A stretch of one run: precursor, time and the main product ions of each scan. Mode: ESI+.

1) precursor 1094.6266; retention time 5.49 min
Peak m/z, Abundance
167.0867, 0.704
183.1180, 0.829
207.1140, 0.659
357.2138, 1.000
619.2751, 0.625
679.3120, 0.636
739.3333, 0.704
799.3441, 0.568
957.4184, 0.955
979.4130, 0.625

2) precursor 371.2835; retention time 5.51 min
Peak m/z, Abundance
109.1104, 0.246
125.0967, 0.360
127.1130, 0.483
153.0868, 0.228
158.0762, 0.254
171.1010, 1.000
189.1099, 0.676
190.1154, 0.404
227.1243, 0.868
228.1281, 0.342

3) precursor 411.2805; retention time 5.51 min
Peak m/z, Abundance
119.0504, 0.727
179.0386, 0.788
184.1342, 0.818
204.1251, 0.697
215.0852, 0.727
271.1087, 1.000
287.2013, 0.788
293.2164, 0.849
369.1941, 0.910
409.2844, 0.940

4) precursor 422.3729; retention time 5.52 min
Peak m/z, Abundance
111.1174, 0.893
133.0909, 0.822
209.1063, 1.000
209.1532, 0.858
261.1134, 0.893
291.2011, 0.893
305.1246, 0.965
407.2758, 0.822
419.2781, 0.822
420.2247, 0.858

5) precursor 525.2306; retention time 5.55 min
Peak m/z, Abundance
177.1257, 0.610
213.1274, 0.585
217.1400, 0.585
249.1232, 0.585
261.1101, 0.585
278.1595, 0.585
314.7957, 0.634
349.2398, 0.585
385.2727, 0.707
523.3261, 1.000

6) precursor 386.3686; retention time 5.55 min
Peak m/z, Abundance
107.0858, 0.468
141.1311, 0.387
145.0408, 0.387
153.0721, 0.468
321.6548, 0.452
326.2280, 0.403
327.2531, 0.500
328.2611, 0.645
348.2707, 0.419
384.3056, 1.000

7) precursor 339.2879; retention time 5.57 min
Peak m/z, Abundance
105.0336, 0.075
163.0759, 0.083
165.1273, 0.033
167.1080, 0.031
189.1673, 0.031
291.2146, 0.039
336.1560, 0.035
337.1037, 1.000
337.1957, 0.040
337.2345, 0.162

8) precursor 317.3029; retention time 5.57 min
Peak m/z, Abundance
105.0328, 0.251
106.0344, 0.084
149.0592, 1.000
150.0625, 0.368
151.1120, 0.082
165.1243, 0.084
189.1601, 0.082
245.2263, 0.175
263.2339, 0.086
299.2553, 0.112

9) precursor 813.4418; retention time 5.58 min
Peak m/z, Abundance
117.0693, 0.613
131.0857, 0.790
141.0689, 0.645
195.1115, 0.597
251.1773, 1.000
311.1995, 0.613
513.2429, 0.758
573.2719, 0.855
633.2974, 0.790
809.4040, 0.645

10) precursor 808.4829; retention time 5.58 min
Peak m/z, Abundance
167.0869, 0.371
168.0913, 0.333
183.1151, 0.503
209.1301, 0.434
251.1785, 0.409
311.2000, 0.358
371.2220, 0.358
431.2435, 0.459
731.3439, 1.000
732.3495, 0.497

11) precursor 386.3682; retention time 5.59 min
Peak m/z, Abundance
145.0456, 0.333
165.1222, 0.333
189.1275, 0.348
263.1478, 0.394
302.0485, 0.348
327.2567, 1.000
359.1490, 0.364
366.1917, 0.424
368.2321, 0.364
384.3041, 0.424

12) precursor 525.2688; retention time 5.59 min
Peak m/z, Abundance
318.1380, 0.711
324.1522, 0.895
337.0973, 0.763
342.7017, 0.737
380.6971, 0.763
449.1120, 0.737
475.1813, 0.711
489.3711, 0.737
507.3606, 0.763
523.3209, 1.000

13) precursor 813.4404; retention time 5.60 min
Peak m/z, Abundance
129.0690, 0.437
145.0998, 0.650
169.0973, 0.534
195.1169, 0.844
208.1215, 0.466
209.1334, 0.524
251.1804, 1.000
393.1940, 0.447
513.2478, 0.961
514.2532, 0.757

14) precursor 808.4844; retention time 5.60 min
Peak m/z, Abundance
131.0865, 0.480
167.0841, 0.472
180.0965, 0.386
251.1785, 0.897
309.1842, 0.362
311.1971, 0.606
371.2275, 0.488
431.2416, 0.740
731.3484, 1.000
732.3470, 0.386

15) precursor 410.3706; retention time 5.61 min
Peak m/z, Abundance
129.0803, 0.069
147.0809, 0.067
157.0999, 0.067
196.1379, 0.069
249.2238, 0.092
256.1195, 0.067
328.1379, 0.077
344.2164, 0.074
351.2547, 1.000
352.2565, 0.162

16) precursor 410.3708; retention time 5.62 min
Peak m/z, Abundance
125.0954, 0.082
133.1048, 0.059
144.1028, 0.063
237.0935, 0.065
282.2400, 0.057
351.2534, 1.000
352.2533, 0.110
353.2611, 0.070
369.8100, 0.061
393.2556, 0.074

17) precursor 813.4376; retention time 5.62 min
Peak m/z, Abundance
131.0861, 0.984
132.0848, 0.594
157.0989, 0.609
167.0894, 1.000
181.1039, 0.687
209.1366, 0.687
251.1789, 0.703
453.2368, 0.656
513.2477, 0.735
573.2489, 0.781

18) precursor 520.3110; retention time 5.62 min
Peak m/z, Abundance
105.0335, 0.170
117.0908, 0.257
149.0218, 0.130
163.0754, 1.000
164.0752, 0.107
189.1293, 0.157
221.1168, 0.267
265.1096, 0.213
369.1282, 0.140
517.3005, 0.163

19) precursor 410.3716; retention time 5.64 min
Peak m/z, Abundance
109.0988, 0.104
221.2249, 0.104
245.0450, 0.094
249.2202, 0.125
255.2070, 0.073
267.2344, 0.076
351.2527, 1.000
352.2594, 0.162
366.2017, 0.073
408.3199, 0.078

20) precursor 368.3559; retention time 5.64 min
Peak m/z, Abundance
106.0878, 0.392
108.0911, 0.204
139.0744, 0.155
145.1007, 0.144
275.2130, 0.160
307.2647, 0.365
308.2633, 0.204
346.0261, 0.144
351.2546, 0.232
366.1391, 1.000

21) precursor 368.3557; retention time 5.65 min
Peak m/z, Abundance
106.0859, 0.449
135.1192, 0.144
152.1167, 0.115
179.1417, 0.177
250.1471, 0.111
256.9917, 0.140
282.7174, 0.111
307.2622, 0.560
351.2459, 0.185
366.1366, 1.000

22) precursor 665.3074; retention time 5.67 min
Peak m/z, Abundance
121.0654, 0.102
275.1895, 0.073
283.0817, 0.073
337.1054, 0.381
338.1075, 0.102
351.1197, 1.000
352.1211, 0.209
353.0776, 0.090
368.1860, 0.068
645.3832, 0.075

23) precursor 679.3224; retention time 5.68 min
Peak m/z, Abundance
176.0555, 0.049
228.1690, 0.049
263.0798, 0.054
279.1649, 0.046
337.1028, 0.501
338.1044, 0.075
351.1191, 0.210
365.1357, 1.000
366.1362, 0.241
677.4261, 0.047

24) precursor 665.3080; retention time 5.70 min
Peak m/z, Abundance
249.1450, 0.046
273.1881, 0.064
277.1523, 0.046
337.1057, 0.787
338.1090, 0.162
349.1914, 0.061
351.1194, 1.000
352.1206, 0.273
365.1356, 0.083
663.4459, 0.058

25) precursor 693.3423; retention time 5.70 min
Peak m/z, Abundance
218.1019, 0.078
351.1204, 0.696
352.1251, 0.177
365.1357, 1.000
366.1392, 0.253
367.1491, 0.071
367.2065, 0.088
473.2934, 0.108
519.3304, 0.078
582.7839, 0.074

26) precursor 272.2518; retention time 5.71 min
Peak m/z, Abundance
90.0537, 0.221
95.0861, 0.416
98.1072, 0.107
109.1029, 0.452
113.1336, 0.132
119.0505, 0.103
123.1176, 0.298
183.1744, 1.000
184.1758, 0.272
254.2101, 0.121

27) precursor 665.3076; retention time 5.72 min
Peak m/z, Abundance
151.1179, 0.115
163.0734, 0.093
337.1025, 1.000
338.1065, 0.126
339.1145, 0.160
351.1198, 0.993
352.1230, 0.320
353.1258, 0.141
395.2630, 0.104
663.3976, 0.134

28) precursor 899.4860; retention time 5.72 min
Peak m/z, Abundance
91.0543, 0.495
142.0712, 0.474
143.0847, 1.000
221.1294, 0.600
235.1472, 0.463
277.1949, 0.474
337.2171, 0.569
660.3035, 0.495
685.3817, 0.474
818.3807, 0.653

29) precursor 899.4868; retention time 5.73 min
Peak m/z, Abundance
105.0688, 0.272
119.0853, 0.318
145.1006, 0.305
183.1167, 0.272
195.1175, 0.285
277.1946, 0.689
337.2148, 1.000
479.2390, 0.318
599.2828, 0.437
719.3293, 0.278

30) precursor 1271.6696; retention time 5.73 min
Peak m/z, Abundance
709.3544, 0.290
792.3806, 0.413
971.4154, 0.458
1031.4445, 0.396
1032.4561, 0.508
1091.4647, 1.000
1092.4640, 0.581
1151.4871, 0.938
1211.5094, 0.693
1212.5220, 0.631

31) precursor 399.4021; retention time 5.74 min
Peak m/z, Abundance
159.0802, 0.041
179.0120, 0.031
237.2198, 0.058
255.2278, 0.040
296.2938, 1.000
297.2989, 0.145
298.3012, 0.034
339.2510, 0.099
341.2603, 0.048
383.2896, 0.034

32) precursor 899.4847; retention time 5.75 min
Peak m/z, Abundance
133.1015, 0.644
141.0690, 0.610
169.1021, 1.000
193.1012, 0.746
277.1953, 0.644
278.1957, 0.678
337.2197, 0.864
479.2319, 0.610
540.2519, 0.644
849.8540, 0.711

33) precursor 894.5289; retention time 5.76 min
Peak m/z, Abundance
128.0566, 0.470
131.0835, 0.459
147.1169, 0.682
179.0819, 0.494
183.1143, 0.541
207.1145, 0.600
249.1651, 0.494
517.2767, 0.765
599.2902, 0.624
817.3865, 1.000

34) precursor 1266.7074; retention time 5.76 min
Peak m/z, Abundance
145.1006, 0.243
205.0998, 0.372
225.1290, 0.324
253.1591, 0.250
529.2933, 0.365
971.4286, 0.399
1091.4688, 0.500
1151.4753, 1.000
1211.5042, 0.791
1212.5142, 0.263

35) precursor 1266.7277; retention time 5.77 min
Peak m/z, Abundance
167.0849, 0.635
169.1026, 0.427
181.1008, 0.417
589.3096, 0.531
971.4060, 0.510
1091.4620, 1.000
1092.4583, 0.614
1151.4829, 0.895
1152.5056, 0.604
1211.5104, 0.822

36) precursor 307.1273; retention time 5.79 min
Peak m/z, Abundance
105.0334, 0.128
151.1129, 0.097
153.0891, 0.118
163.0751, 0.382
165.0920, 0.120
179.1059, 0.127
245.1886, 0.152
263.2009, 0.185
291.1946, 1.000
292.1966, 0.154

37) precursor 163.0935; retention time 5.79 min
Peak m/z, Abundance
93.8882, 0.041
105.0335, 1.000
106.0371, 0.104
107.0394, 0.051
116.0714, 0.045
120.0831, 0.043
123.0820, 0.049
130.0419, 0.055
132.0539, 0.045
150.0420, 0.047

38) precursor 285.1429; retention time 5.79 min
Peak m/z, Abundance
105.0311, 0.375
106.0358, 0.111
125.1330, 0.115
159.0677, 0.107
163.0742, 1.000
164.0811, 0.144
165.0864, 0.103
231.1793, 0.107
235.2049, 0.271
265.2159, 0.115

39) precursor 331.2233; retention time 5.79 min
Peak m/z, Abundance
84.0266, 0.043
105.0333, 0.267
127.0485, 0.040
149.0593, 1.000
150.0634, 0.074
163.0758, 0.060
249.2016, 0.045
284.1334, 0.045
289.1503, 0.086
296.1516, 0.039

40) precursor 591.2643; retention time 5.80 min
Peak m/z, Abundance
105.0333, 0.054
163.0752, 0.108
252.1290, 0.027
307.0938, 1.000
308.0984, 0.229
337.1011, 0.075
350.6866, 0.027
391.2273, 0.036
432.2181, 0.029
449.2594, 0.028

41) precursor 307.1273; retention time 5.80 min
Peak m/z, Abundance
105.0309, 0.622
113.0941, 0.193
153.0947, 0.193
163.0746, 1.000
177.1311, 0.164
179.1026, 0.207
207.1331, 0.179
245.1914, 0.271
278.1530, 0.171
291.1951, 0.436

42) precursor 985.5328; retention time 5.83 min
Peak m/z, Abundance
137.0956, 0.829
187.1082, 0.707
303.2109, 0.952
311.3240, 0.781
363.2270, 0.707
483.2890, 0.781
745.3424, 0.756
865.3901, 0.732
981.4799, 1.000
982.4911, 0.879

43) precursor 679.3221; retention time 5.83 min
Peak m/z, Abundance
121.0678, 0.026
270.1376, 0.022
318.2412, 0.022
337.1056, 0.579
338.1097, 0.217
365.1362, 1.000
366.1411, 0.265
367.1440, 0.037
596.4128, 0.023
677.3653, 0.024

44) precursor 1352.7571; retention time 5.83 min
Peak m/z, Abundance
221.1352, 0.380
365.1373, 0.333
615.3384, 0.445
1058.4698, 0.389
1117.4683, 0.500
1177.5010, 0.435
1237.5325, 0.861
1238.5228, 0.685
1297.5449, 1.000
1299.5420, 0.389

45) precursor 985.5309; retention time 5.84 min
Peak m/z, Abundance
105.0690, 0.746
143.0849, 0.627
195.1173, 0.627
261.1622, 0.702
303.2137, 0.955
363.2321, 0.865
505.2542, 0.985
626.3071, 0.672
745.3394, 1.000
805.3658, 0.702

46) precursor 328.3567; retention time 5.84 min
Peak m/z, Abundance
105.0700, 0.052
135.1195, 0.058
149.0554, 0.086
197.1177, 0.052
280.2993, 0.163
293.2068, 0.066
301.0513, 0.054
310.3108, 1.000
311.3138, 0.203
313.3341, 0.060

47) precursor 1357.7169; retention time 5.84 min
Peak m/z, Abundance
736.4037, 0.226
1057.4625, 0.265
1117.4991, 0.265
1118.5032, 0.282
1177.4974, 0.541
1178.5077, 0.293
1237.5334, 0.514
1238.5186, 0.768
1297.5508, 1.000
1298.5569, 0.630

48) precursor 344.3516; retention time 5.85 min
Peak m/z, Abundance
105.0324, 0.460
125.0999, 0.064
145.0626, 0.059
163.0762, 1.000
164.0820, 0.210
265.2229, 0.066
301.2135, 0.061
315.6718, 0.064
325.1487, 0.072
342.3675, 0.059

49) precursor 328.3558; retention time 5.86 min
Peak m/z, Abundance
149.0595, 0.172
231.0557, 0.094
263.1030, 0.064
280.2993, 0.148
281.3061, 0.118
286.2826, 0.071
292.2973, 0.111
310.3110, 1.000
311.3120, 0.323
313.1474, 0.106

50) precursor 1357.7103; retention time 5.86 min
Peak m/z, Abundance
997.4486, 0.408
1057.4463, 0.420
1177.5150, 0.605
1178.5078, 0.605
1237.5277, 0.939
1238.5264, 0.476
1239.5211, 0.284
1297.5574, 1.000
1298.5494, 0.321
1299.5779, 0.309

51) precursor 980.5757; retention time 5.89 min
Peak m/z, Abundance
105.0691, 0.833
117.0717, 0.566
159.1189, 0.600
303.2167, 1.000
355.1538, 0.500
458.9020, 0.516
525.8135, 0.500
565.2688, 0.500
745.3544, 1.000
903.4253, 0.783

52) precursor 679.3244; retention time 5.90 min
Peak m/z, Abundance
335.1485, 0.021
337.1054, 1.000
337.1950, 0.067
338.1089, 0.227
339.1098, 0.063
365.1354, 0.754
366.1379, 0.134
367.1385, 0.058
494.2434, 0.021
677.3484, 0.022

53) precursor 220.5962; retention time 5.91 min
Peak m/z, Abundance
105.0328, 0.579
106.0367, 0.169
160.9901, 0.203
178.9996, 0.269
191.0531, 0.152
197.0111, 0.255
209.0650, 1.000
210.0649, 0.159
215.0212, 0.248
218.0668, 0.455

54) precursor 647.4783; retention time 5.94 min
Peak m/z, Abundance
105.0677, 0.135
107.0826, 0.229
189.1619, 0.135
333.1992, 0.100
337.1049, 1.000
338.1056, 0.126
365.1314, 0.106
469.3400, 0.097
631.3862, 0.129
645.3798, 0.123

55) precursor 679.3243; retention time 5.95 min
Peak m/z, Abundance
337.1039, 1.000
338.1059, 0.257
339.1119, 0.050
365.1352, 0.842
366.1409, 0.175
367.1418, 0.053
411.1933, 0.034
411.2377, 0.022
441.2137, 0.027
444.1055, 0.033

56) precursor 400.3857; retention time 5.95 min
Peak m/z, Abundance
121.0678, 0.186
129.0802, 0.202
130.9983, 0.186
213.0724, 0.411
237.1821, 0.186
258.1407, 0.186
314.9476, 0.271
341.2671, 1.000
342.2719, 0.302
392.7232, 0.225

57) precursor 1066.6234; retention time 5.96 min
Peak m/z, Abundance
193.0999, 0.481
197.1322, 0.545
231.1149, 0.531
245.1272, 0.620
329.2247, 1.000
389.2468, 0.646
449.2755, 0.937
771.3663, 0.608
831.3848, 0.519
891.3964, 0.582

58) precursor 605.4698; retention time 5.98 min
Peak m/z, Abundance
133.0891, 0.138
261.1086, 0.425
262.1157, 0.131
337.1077, 0.265
365.1340, 1.000
366.1347, 0.220
596.8871, 0.142
597.3939, 0.119
599.3442, 0.119
603.3837, 0.127

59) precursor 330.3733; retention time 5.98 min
Peak m/z, Abundance
105.0341, 0.213
149.0595, 1.000
150.0609, 0.082
157.1194, 0.051
275.1835, 0.054
285.0761, 0.063
294.3145, 0.082
311.2258, 0.054
312.3255, 0.365
313.3300, 0.156

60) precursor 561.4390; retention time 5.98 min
Peak m/z, Abundance
133.0862, 1.000
165.0894, 0.404
177.1064, 0.348
193.1174, 0.337
277.2144, 0.326
440.8045, 0.348
552.8698, 0.831
553.3732, 0.607
555.3429, 0.359
558.3267, 0.371

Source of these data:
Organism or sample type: Homo sapiens
Mass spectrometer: maXis
Sample: material: skin swab
Dataset: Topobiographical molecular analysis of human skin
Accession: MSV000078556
